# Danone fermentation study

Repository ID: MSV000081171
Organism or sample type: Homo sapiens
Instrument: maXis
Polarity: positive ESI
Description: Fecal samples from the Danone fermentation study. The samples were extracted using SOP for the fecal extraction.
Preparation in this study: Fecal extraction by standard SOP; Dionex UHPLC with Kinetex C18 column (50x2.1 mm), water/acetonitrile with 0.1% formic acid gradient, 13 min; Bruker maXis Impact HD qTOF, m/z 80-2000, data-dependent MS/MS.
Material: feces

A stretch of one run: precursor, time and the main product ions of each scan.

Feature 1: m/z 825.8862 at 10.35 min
strong (>30%): 226.9502 802.8894 803.2298 803.5538 803.8915
medium (5-30%): 158.9632 804.2274 821.9039 822.2311 823.5516

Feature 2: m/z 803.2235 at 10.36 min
strong (>30%): 803.2218
medium (5-30%): 226.9507 801.5665
weak (<5%): 158.9631 362.9291 430.9123 498.9016 566.8868 634.8796 801.2266

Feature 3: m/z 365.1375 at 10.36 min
strong (>30%): 365.1356
medium (5-30%): 90.9769 158.9643 226.9519
weak (<5%): 230.9944 243.0996 252.8798 298.9695 331.9135 363.1658

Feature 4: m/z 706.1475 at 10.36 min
strong (>30%): 226.9513 430.9154 686.8045 687.1373 687.4709 706.1436
medium (5-30%): 158.9645 362.9253 365.1415 704.4786

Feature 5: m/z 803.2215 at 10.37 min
strong (>30%): 803.2200
weak (<5%): 136.1132 226.9517 362.9239 430.9136 498.8956 795.5479 800.5291 801.2296 801.5706

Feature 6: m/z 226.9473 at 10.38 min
strong (>30%): 90.9764 158.9645
weak (<5%): 83.0490 83.9057 91.9748 97.1019 108.9896 143.1301 161.9686 167.1823

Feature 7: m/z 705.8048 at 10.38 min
strong (>30%): 226.9511 430.9123 686.8044 687.1334 705.8045
medium (5-30%): 158.9643 362.9277 365.1342 687.4692 687.8032

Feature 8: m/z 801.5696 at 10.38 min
strong (>30%): 226.9505 430.9147 498.8959
medium (5-30%): 90.9748 136.1108 325.2230 362.9191 438.2881 496.3264 801.5779

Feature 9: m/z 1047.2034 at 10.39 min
strong (>30%): 226.9500 1047.2047
medium (5-30%): 158.9591 362.9292 498.8992 1018.1908 1018.7101 1019.2090 1044.7281
weak (<5%): 268.9599

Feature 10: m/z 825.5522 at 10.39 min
strong (>30%): 802.8858 803.2241 803.5558 803.8885
medium (5-30%): 158.9618 226.9494 804.2173 821.8873 822.2267 823.5499

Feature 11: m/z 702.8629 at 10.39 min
strong (>30%): 226.9505 430.9117
medium (5-30%): 158.9633 362.9277 365.1369 498.9001 566.8848 698.9507 699.4512 699.9619

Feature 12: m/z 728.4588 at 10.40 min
strong (>30%): 685.4350 686.4340
medium (5-30%): 687.4431 705.4789 706.1465 706.4836 706.8232 725.1428
weak (<5%): 158.9617 226.9486

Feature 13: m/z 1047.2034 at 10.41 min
strong (>30%): 226.9504 1047.2061
medium (5-30%): 158.9601 200.9538 227.9603 362.9258 430.9096 634.8910 1019.2166 1044.2245

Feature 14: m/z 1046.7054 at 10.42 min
strong (>30%): 1046.7026
medium (5-30%): 226.9489 362.9255 430.9141 498.9007 702.8585 770.8415 1024.2135 1044.7135
weak (<5%): 1044.2463

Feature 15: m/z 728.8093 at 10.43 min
strong (>30%): 685.4364 686.4357
medium (5-30%): 226.9516 687.4514 705.4697 705.8082 706.1434 706.4841 706.8209 707.1506

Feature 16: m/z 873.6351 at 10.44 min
strong (>30%): 559.5201 560.5198
medium (5-30%): 158.9628 226.9509 337.1054 561.5207 566.8940
weak (<5%): 362.9282 498.9119 850.0684

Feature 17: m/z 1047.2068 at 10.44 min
strong (>30%): 1047.2089
medium (5-30%): 226.9523 362.9218 1024.1948
weak (<5%): 158.9652 243.9399 430.9138 431.9163 1023.6922 1024.7211

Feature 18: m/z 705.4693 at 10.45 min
strong (>30%): 226.9508 705.4681
medium (5-30%): 158.9617 362.9296 365.1364 430.9178 498.9081 686.8051 687.1364 703.8151

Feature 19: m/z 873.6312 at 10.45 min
strong (>30%): 559.5169 560.5198
medium (5-30%): 226.9513 337.1064 430.9116 561.5258
weak (<5%): 158.9631 362.9239 498.9087 702.8834

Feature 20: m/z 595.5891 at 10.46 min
strong (>30%): 226.9510 362.9253
medium (5-30%): 90.9770 158.9614 249.1680 283.2629 430.9153 525.3099 537.5281 538.5480

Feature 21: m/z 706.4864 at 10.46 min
strong (>30%): 706.4859
medium (5-30%): 226.9506 430.9127
weak (<5%): 117.0924 362.9247 365.1352 686.8054 703.8082 704.4719 704.8253

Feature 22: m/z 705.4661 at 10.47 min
strong (>30%): 226.9504 705.4662
medium (5-30%): 158.9653 362.9250 430.9126 703.8082
weak (<5%): 90.9762 200.9568 498.8952 687.1516

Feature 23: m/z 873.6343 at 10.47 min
strong (>30%): 559.5165 560.5189
medium (5-30%): 226.9507 362.9258 561.5315 566.8862
weak (<5%): 158.9613 337.1059 430.9135 803.2459

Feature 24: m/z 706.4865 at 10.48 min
strong (>30%): 706.4857
medium (5-30%): 226.9526 430.9119
weak (<5%): 158.9620 362.9251 365.1346 703.8161 704.1566 704.4878 704.9630

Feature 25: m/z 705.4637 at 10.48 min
strong (>30%): 226.9512 705.4727
medium (5-30%): 158.9651 362.9241 365.1372 430.9154 498.8989
weak (<5%): 90.9774 247.8340 566.8813

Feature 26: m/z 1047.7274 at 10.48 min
strong (>30%): 1047.7234
medium (5-30%): 87.0433 226.9527 268.9630 1023.6859 1024.1979 1024.7087 1044.2123
weak (<5%): 158.9645 430.9125

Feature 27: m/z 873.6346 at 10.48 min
strong (>30%): 559.5186 560.5236
medium (5-30%): 226.9514 337.1038 362.9312 430.9149 559.4570 561.5253 566.8867
weak (<5%): 294.9403

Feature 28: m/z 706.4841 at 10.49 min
strong (>30%): 706.4841
medium (5-30%): 226.9507 430.9120
weak (<5%): 158.9620 362.9262 365.1376 703.8036 704.4952 704.8342 704.9666

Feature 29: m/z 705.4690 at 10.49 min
strong (>30%): 226.9517 430.9115 705.4671
medium (5-30%): 158.9623 362.9259 365.1367 498.8973 566.8854
weak (<5%): 227.9579 686.7921

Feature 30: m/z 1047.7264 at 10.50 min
strong (>30%): 1047.7169
medium (5-30%): 226.9501 1045.2399
weak (<5%): 87.0449 158.9619 430.9153 1023.7081 1024.7076 1044.2242 1044.7253

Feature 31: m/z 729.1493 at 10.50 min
strong (>30%): 685.4330 686.4401 706.1487 706.4868 706.8171
medium (5-30%): 226.9521 705.4683 705.7978 707.1506 727.4723

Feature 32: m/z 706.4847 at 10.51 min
strong (>30%): 706.4857
medium (5-30%): 226.9519 430.9140
weak (<5%): 158.9643 362.9214 365.1347 686.8106 704.1481 704.4768 704.8345

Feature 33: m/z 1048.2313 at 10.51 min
strong (>30%): 1046.7076 1048.2286
medium (5-30%): 226.9524 1024.2012
weak (<5%): 265.9613 362.9276 566.8945 1023.7191 1024.7058 1045.7539

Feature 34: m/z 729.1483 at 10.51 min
strong (>30%): 685.4376 686.4407 705.4689 706.1546 706.4866 706.8172 707.1588 727.4794
medium (5-30%): 705.8077 725.8405

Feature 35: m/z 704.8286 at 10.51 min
strong (>30%): 226.9516 430.9144
medium (5-30%): 158.9626 175.1371 257.1656 294.9366 362.9279 365.1360 498.9046 704.8286

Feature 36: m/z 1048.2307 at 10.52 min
strong (>30%): 1046.7043 1048.2327
medium (5-30%): 226.9528
weak (<5%): 362.9257 430.9148 995.2384 1023.7012 1024.1936 1045.2549 1045.7576

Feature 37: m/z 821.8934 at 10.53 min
strong (>30%): 802.8876 803.2253 803.5574 821.8903
medium (5-30%): 226.9572 785.5148 803.6864 803.9008 804.2220 804.5386

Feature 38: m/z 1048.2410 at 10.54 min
strong (>30%): 1046.7084 1048.2297
medium (5-30%): 226.9528
weak (<5%): 362.9269 379.9115 621.4218 853.5878 1018.6883 1024.2026 1046.5850

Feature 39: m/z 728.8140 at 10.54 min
strong (>30%): 685.4373 686.4386 706.1532 706.4871 706.8268 725.4966
medium (5-30%): 226.9523 705.8163 707.1579 725.1500

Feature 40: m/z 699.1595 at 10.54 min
strong (>30%): 226.9519 430.9166
medium (5-30%): 81.0310 117.0906 158.9629 362.9283 389.2458 498.9065 566.8816 696.8043

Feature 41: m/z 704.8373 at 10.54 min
strong (>30%): 226.9527 430.9156
medium (5-30%): 90.9735 158.9657 294.9484 362.9267 365.1351 409.2659 447.2882 498.9001

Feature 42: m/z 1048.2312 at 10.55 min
strong (>30%): 1046.7051 1048.2341
medium (5-30%): 226.9507 430.9100
weak (<5%): 158.9658 362.9290 1045.2820 1045.7344 1046.2466 1046.2996

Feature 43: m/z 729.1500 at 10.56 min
strong (>30%): 685.4363 686.4409 706.1521 706.4874 706.8231 707.1549 727.4704
medium (5-30%): 705.4761 705.8040 725.4905

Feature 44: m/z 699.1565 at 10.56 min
strong (>30%): 226.9499 430.9082
medium (5-30%): 90.9766 117.0907 158.9628 362.9283 438.2809 498.9027 566.8915 696.8124

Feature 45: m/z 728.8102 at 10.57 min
strong (>30%): 685.4365 686.4409 706.1516 706.4865 706.8182 707.1538
medium (5-30%): 226.9524 725.1511 725.4924 725.8300

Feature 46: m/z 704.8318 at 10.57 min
strong (>30%): 226.9516 430.9131
medium (5-30%): 90.9785 158.9643 362.9271 365.1341 447.2888 498.9019 505.3388 566.8843

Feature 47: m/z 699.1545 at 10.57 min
strong (>30%): 226.9522 430.9125
medium (5-30%): 158.9622 247.8329 362.9257 447.2906 467.3069 496.8362 525.3467 566.8853

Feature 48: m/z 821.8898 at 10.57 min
strong (>30%): 226.9511 802.8893 803.2288 803.5610 821.8869
medium (5-30%): 362.9250 803.7293 803.8861 804.2251 819.9135

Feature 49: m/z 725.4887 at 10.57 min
strong (>30%): 685.4340 686.4426 706.1514 706.4832 706.8179
medium (5-30%): 687.4402 705.4601 705.7968 707.1469 725.4895

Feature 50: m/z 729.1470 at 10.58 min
strong (>30%): 685.4327 706.1516 706.4836 706.8206 727.4763
medium (5-30%): 686.4370 707.1560 707.4886 725.4955 725.8264

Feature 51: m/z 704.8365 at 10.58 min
strong (>30%): 226.9506 430.9125
medium (5-30%): 158.9642 227.9507 362.9256 445.2712 498.8991 505.3323 566.8965 679.4543

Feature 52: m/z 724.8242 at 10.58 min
strong (>30%): 685.4337 686.4354 706.1512 706.4849 706.8223 724.8206
medium (5-30%): 226.9503 687.4319 707.1547 721.4921

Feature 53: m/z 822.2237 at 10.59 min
strong (>30%): 226.9496 802.8864 803.2224 803.5513 822.2247
medium (5-30%): 87.0463 803.8909 804.2233 818.5712 820.5540

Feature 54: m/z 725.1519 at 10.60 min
strong (>30%): 685.4366 686.4404 706.1489 706.4844 706.8219 725.1570
medium (5-30%): 226.9508 706.7449 707.1524 722.5079

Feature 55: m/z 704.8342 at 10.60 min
strong (>30%): 158.9638 226.9501 430.9124
medium (5-30%): 227.9572 362.9225 365.1374 409.7591 498.9070 566.8842 704.8444

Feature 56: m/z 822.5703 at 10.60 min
strong (>30%): 802.8911 803.2172 803.5570 803.8932 822.5684
medium (5-30%): 158.9634 226.9498 802.8307 804.2287 820.5562

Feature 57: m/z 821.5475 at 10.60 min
strong (>30%): 802.8893 803.2254 803.5547 821.5488
medium (5-30%): 158.9630 226.9547 430.9088 685.4376 803.8826 804.2180

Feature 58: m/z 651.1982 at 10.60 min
strong (>30%): 337.1044
medium (5-30%): 158.9637 226.9533 338.1057 339.1064 647.4322 647.7670 648.0924 648.4269 649.4142

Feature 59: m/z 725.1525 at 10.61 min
strong (>30%): 685.4398 686.4338 706.1474 706.4852 706.8248 725.1533
medium (5-30%): 226.9526 706.7648 707.1479 723.5009

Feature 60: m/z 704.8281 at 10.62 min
strong (>30%): 226.9515 430.9138
medium (5-30%): 158.9625 362.9255 365.1330 409.2649 566.8817 621.4109 701.2377 704.8315
